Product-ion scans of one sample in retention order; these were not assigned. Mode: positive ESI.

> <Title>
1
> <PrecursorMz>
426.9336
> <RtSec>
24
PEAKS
214.9091 / 690
234.8905 / 366
261.0207 / 439
272.8435 / 799
280.8951 / 561
291.8162 / 509
304.8238 / 532
310.7924 / 584
334.8354 / 661
341.7690 / 637
350.7758 / 999
359.7841 / 459
390.7517 / 720
408.7744 / 382

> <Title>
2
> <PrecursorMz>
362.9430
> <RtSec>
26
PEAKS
214.9180 / 330
217.0560 / 262
220.8833 / 355
228.9325 / 347
254.8416 / 320
261.0441 / 929
270.8776 / 235
270.9881 / 287
272.8542 / 999
279.0536 / 264
298.9831 / 331
305.1109 / 323
310.8048 / 319
316.9919 / 449

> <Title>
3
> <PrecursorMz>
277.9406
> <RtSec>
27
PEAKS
143.0010 / 251
144.0035 / 201
173.0125 / 951
174.0158 / 999
191.0192 / 161
195.8915 / 352
201.8885 / 245
204.8909 / 517
205.0272 / 321
213.8967 / 233
219.8982 / 352
220.0210 / 345
232.0551 / 266
272.8537 / 195

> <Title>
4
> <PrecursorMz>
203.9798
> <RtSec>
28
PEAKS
84.9612 / 115
98.9776 / 295
136.9303 / 289
144.0055 / 205
145.9637 / 418
157.9673 / 202
158.0044 / 332
158.0288 / 775
158.9741 / 999
162.9816 / 364
176.0485 / 189
188.9901 / 135
194.9551 / 135
203.9770 / 159

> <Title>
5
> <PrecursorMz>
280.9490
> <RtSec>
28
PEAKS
136.9315 / 201
150.0271 / 35
177.0059 / 39
204.8925 / 39
216.8990 / 103
220.8808 / 103
223.0663 / 69
234.9076 / 999
252.9213 / 195
265.0180 / 72

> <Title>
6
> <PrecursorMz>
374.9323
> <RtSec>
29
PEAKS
73.0479 / 38
220.8832 / 43
268.9963 / 211
269.9965 / 83
270.8742 / 46
270.9947 / 299
272.8560 / 71
298.9888 / 116
310.8092 / 43
316.9953 / 113
356.8380 / 64
357.0684 / 88
358.0742 / 35
359.0691 / 999

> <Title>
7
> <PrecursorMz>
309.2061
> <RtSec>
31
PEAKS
162.9833 / 93
193.1585 / 74
204.8895 / 335
220.8844 / 100
221.0307 / 96
221.0838 / 78
221.1530 / 402
250.9133 / 107
251.0351 / 73
254.8442 / 115
263.0634 / 75
265.8502 / 80
272.8548 / 303
309.2052 / 999

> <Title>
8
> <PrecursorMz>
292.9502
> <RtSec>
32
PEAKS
136.9313 / 236
192.8873 / 32
201.0058 / 53
201.0146 / 39
204.9933 / 35
216.8933 / 79
234.9090 / 999
246.9548 / 48
247.0130 / 46
252.9136 / 180

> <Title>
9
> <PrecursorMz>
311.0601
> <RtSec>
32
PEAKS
136.9312 / 479
194.9727 / 999
207.0320 / 100
212.9845 / 205
219.0146 / 110
221.0835 / 440
234.9055 / 108
234.9195 / 109
252.9741 / 107
254.8447 / 120
263.8515 / 121
264.9055 / 135
265.0213 / 115
272.8582 / 265

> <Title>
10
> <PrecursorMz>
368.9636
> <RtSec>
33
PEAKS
136.9319 / 108
234.9085 / 648
252.9225 / 74
252.9780 / 400
254.8491 / 85
263.8469 / 77
264.9185 / 64
270.9908 / 999
272.8563 / 231
276.8526 / 71
281.0520 / 87
290.8713 / 60
304.8386 / 79
350.7902 / 75

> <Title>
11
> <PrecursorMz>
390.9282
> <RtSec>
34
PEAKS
149.0230 / 371
223.0596 / 94
225.0607 / 181
234.9073 / 999
252.9163 / 168
256.8690 / 123
272.8547 / 269
283.0508 / 135
292.9054 / 124
298.9855 / 93
303.1319 / 102
331.0122 / 84
332.8859 / 521
358.0706 / 186

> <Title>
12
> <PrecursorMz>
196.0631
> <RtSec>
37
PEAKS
118.9207 / 27
136.9310 / 367
154.9432 / 29
154.9675 / 30
155.0094 / 18
155.0386 / 15
177.9224 / 18
177.9575 / 105
178.0884 / 20
178.1692 / 29
186.8831 / 49
187.0281 / 17
196.0635 / 999

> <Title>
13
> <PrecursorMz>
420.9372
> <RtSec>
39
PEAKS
136.9322 / 85
234.9082 / 999
252.9135 / 103
261.0446 / 114
272.8590 / 294
316.9945 / 115
322.9173 / 199
331.0077 / 94
332.8838 / 436
356.8102 / 87
356.8484 / 193
362.8865 / 77
363.1151 / 207
374.8455 / 401

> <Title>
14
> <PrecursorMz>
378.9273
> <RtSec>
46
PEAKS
136.9312 / 60
234.9087 / 999
252.9173 / 157
272.8557 / 50
332.8852 / 409

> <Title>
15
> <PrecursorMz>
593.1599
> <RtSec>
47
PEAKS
73.0477 / 38
221.0839 / 144
266.9989 / 283
281.0528 / 171
298.9851 / 66
326.9594 / 31
355.0697 / 999
370.8269 / 55
397.2931 / 38
400.9813 / 98
406.9030 / 62
415.0384 / 44
446.2868 / 32

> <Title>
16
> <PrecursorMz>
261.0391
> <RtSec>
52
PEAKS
84.9599 / 151
117.0542 / 174
136.9310 / 80
143.0017 / 111
157.0202 / 192
163.0606 / 367
173.0115 / 999
191.0226 / 82
196.9509 / 61
201.0051 / 76
203.0209 / 89
203.0577 / 366
215.0201 / 69
215.0674 / 104

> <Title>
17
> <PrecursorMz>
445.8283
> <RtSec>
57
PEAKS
73.0481 / 32
147.0656 / 53
148.0663 / 30
249.8742 / 78
325.9885 / 46
341.0191 / 319
342.0199 / 999
347.8511 / 155
360.0255 / 40
430.0909 / 274

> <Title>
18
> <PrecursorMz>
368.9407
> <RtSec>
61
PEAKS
136.9283 / 46
224.9829 / 38
234.9077 / 170
252.9788 / 454
270.9515 / 77
270.9891 / 999
281.0506 / 41

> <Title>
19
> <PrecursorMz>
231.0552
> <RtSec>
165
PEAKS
84.9606 / 179
129.0549 / 243
143.0005 / 190
143.1066 / 88
143.1430 / 77
143.9592 / 71
171.1023 / 245
173.0116 / 999
184.9873 / 64
188.9909 / 70
189.9899 / 112
191.0226 / 93
213.0699 / 53
214.0907 / 59

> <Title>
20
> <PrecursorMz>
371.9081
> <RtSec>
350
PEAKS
73.0483 / 52
266.9998 / 150
268.0005 / 388
286.0116 / 31
356.0724 / 999

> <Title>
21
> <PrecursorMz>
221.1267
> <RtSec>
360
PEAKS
57.0720 / 133
111.0814 / 107
121.0646 / 63
133.0999 / 61
137.0959 / 195
151.0761 / 80
153.0907 / 206
161.0958 / 64
163.1119 / 53
165.0909 / 533
175.1487 / 333
193.1588 / 999
203.1425 / 143
206.1618 / 147

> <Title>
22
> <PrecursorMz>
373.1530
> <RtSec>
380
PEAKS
73.0481 / 53
266.9993 / 102
268.0009 / 63
268.9983 / 420
270.9773 / 30
283.0512 / 32
287.0086 / 31
355.0710 / 32
357.0706 / 999

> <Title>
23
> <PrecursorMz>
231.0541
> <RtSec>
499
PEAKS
84.9602 / 187
129.0551 / 216
143.0027 / 213
143.1041 / 104
143.1432 / 57
143.9580 / 69
171.1013 / 277
173.0113 / 999
185.0583 / 70
188.9805 / 60
189.9906 / 140
191.0244 / 151
214.0893 / 56
231.0505 / 105

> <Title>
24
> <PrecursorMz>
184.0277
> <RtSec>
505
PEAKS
84.9597 / 274
98.9834 / 72
106.0381 / 46
125.9875 / 37
127.0160 / 40
128.0154 / 36
138.9635 / 68
141.9586 / 79
142.9611 / 96
143.0008 / 999
155.0460 / 63
156.0488 / 42
161.0152 / 97
165.9026 / 58

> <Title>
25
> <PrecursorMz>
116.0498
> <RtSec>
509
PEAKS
55.9389 / 203
56.9693 / 147
57.0723 / 188
70.0747 / 141
71.9531 / 999
73.9474 / 196
74.9372 / 330
78.0240 / 633
87.0299 / 679
87.9286 / 305
96.0320 / 228
98.1043 / 233
107.0439 / 466
116.0509 / 897

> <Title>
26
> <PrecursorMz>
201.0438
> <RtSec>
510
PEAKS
84.9620 / 307
111.0451 / 125
129.0519 / 81
141.9644 / 93
143.0011 / 999
143.1080 / 184
143.1436 / 88
155.9727 / 104
159.9416 / 105
159.9788 / 156
167.9771 / 119
182.9608 / 426
183.0137 / 96
183.0560 / 228

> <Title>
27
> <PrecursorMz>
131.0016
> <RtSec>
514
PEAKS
59.0531 / 40
73.0469 / 36
84.9606 / 999
89.0623 / 43
89.9394 / 65
90.0690 / 51
112.9577 / 103
122.0519 / 38
131.0043 / 88

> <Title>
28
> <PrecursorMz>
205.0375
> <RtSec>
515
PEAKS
84.9597 / 94
145.1003 / 106
146.9949 / 817
149.0228 / 999
149.1324 / 207
158.9700 / 166
159.0001 / 149
159.0331 / 85
159.1336 / 256
159.9780 / 193
163.1427 / 86
187.0253 / 222
187.1484 / 97
195.8908 / 95

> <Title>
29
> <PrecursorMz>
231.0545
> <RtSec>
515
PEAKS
84.9603 / 214
143.0000 / 224
171.1037 / 30
173.0118 / 999
191.0262 / 87
231.0534 / 48

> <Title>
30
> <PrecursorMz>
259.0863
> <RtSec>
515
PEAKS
59.0514 / 101
84.9591 / 73
136.9285 / 48
143.0017 / 999
155.0378 / 41
161.0108 / 48
175.1122 / 70
185.1173 / 59
189.1267 / 475
194.9725 / 137
201.0422 / 161
212.9845 / 60
213.0804 / 59
218.0239 / 43

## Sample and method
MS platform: TripleTOF 5600
Method: TripleTOF 5600+ positive, Phenyl-Hexyl nanoLC
Run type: blank
Study: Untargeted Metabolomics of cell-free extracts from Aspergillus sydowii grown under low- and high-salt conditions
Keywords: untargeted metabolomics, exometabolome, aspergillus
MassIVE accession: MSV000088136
